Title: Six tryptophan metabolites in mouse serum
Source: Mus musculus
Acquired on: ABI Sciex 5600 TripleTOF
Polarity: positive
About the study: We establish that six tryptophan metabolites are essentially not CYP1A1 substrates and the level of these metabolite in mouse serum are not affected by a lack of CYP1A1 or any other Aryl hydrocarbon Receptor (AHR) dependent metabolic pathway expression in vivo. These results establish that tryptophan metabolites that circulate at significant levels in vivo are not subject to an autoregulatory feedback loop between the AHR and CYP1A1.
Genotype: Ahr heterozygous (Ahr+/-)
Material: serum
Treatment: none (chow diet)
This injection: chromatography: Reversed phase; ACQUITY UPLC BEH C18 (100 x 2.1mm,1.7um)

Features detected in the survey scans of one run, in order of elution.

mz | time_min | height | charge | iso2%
153.0913 | 8.76 | 9.4e2 | - | -
626.1485 | 8.76 | 7.9e2 | - | -
121.1007 | 8.76 | 7.2e2 | - | -
344.0995 | 8.76 | 6.7e2 | - | -
212.1359 | 8.76 | 4.8e2 | - | -
167.1059 | 8.76 | 4.6e2 | - | -
193.1217 | 8.76 | 3.4e2 | - | -
392.2850 | 8.76 | 3.1e2 | - | -
140.0674 | 8.76 | 2.6e2 | - | -
318.0749 | 8.76 | 2.6e2 | - | -
332.0943 | 8.76 | 2.5e2 | - | -
268.2888 | 8.81 | 1.6e3 | - | -
836.3199 | 8.81 | 1.5e3 | - | -
569.1973 | 8.81 | 1.4e3 | - | -
298.0689 | 8.81 | 8.4e2 | - | -
264.1805 | 8.81 | 8.3e2 | - | -
337.0465 | 8.81 | 7.7e2 | - | -
276.0913 | 8.81 | 6.1e2 | - | -
359.1055 | 8.81 | 3.3e2 | - | -
163.0758 | 8.81 | 3.1e2 | - | -
61.0392 | 8.81 | 2.9e2 | - | -
143.0542 | 8.81 | 2.9e2 | - | -
471.3132 | 8.81 | 2.5e2 | - | -
62.8657 | 8.81 | 1.8e2 | - | -
55.9340 | 8.81 | 1.3e2 | - | -
249.1096 | 8.85 | 5.2e2 | - | -
113.9631 | 8.85 | 3.3e2 | - | -
55.0073 | 8.89 | 1.8e2 | - | -
313.1628 | 8.94 | 1.4e3 | - | -
656.3894 | 8.94 | 7.2e2 | - | -
488.3452 | 8.94 | 2.4e2 | - | -
335.1268 | 8.98 | 1.4e3 | - | -
515.3407 | 8.98 | 6.8e2 | - | -
341.1554 | 8.98 | 6.6e2 | - | -
328.1957 | 8.98 | 4.3e2 | - | -
208.9429 | 8.98 | 2.8e2 | - | -
119.0849 | 8.98 | 1.7e2 | - | -
570.3386 | 9.02 | 1.7e3 | 1 | -
253.1411 | 9.02 | 6.0e2 | - | -
195.0989 | 9.02 | 5.4e2 | - | -
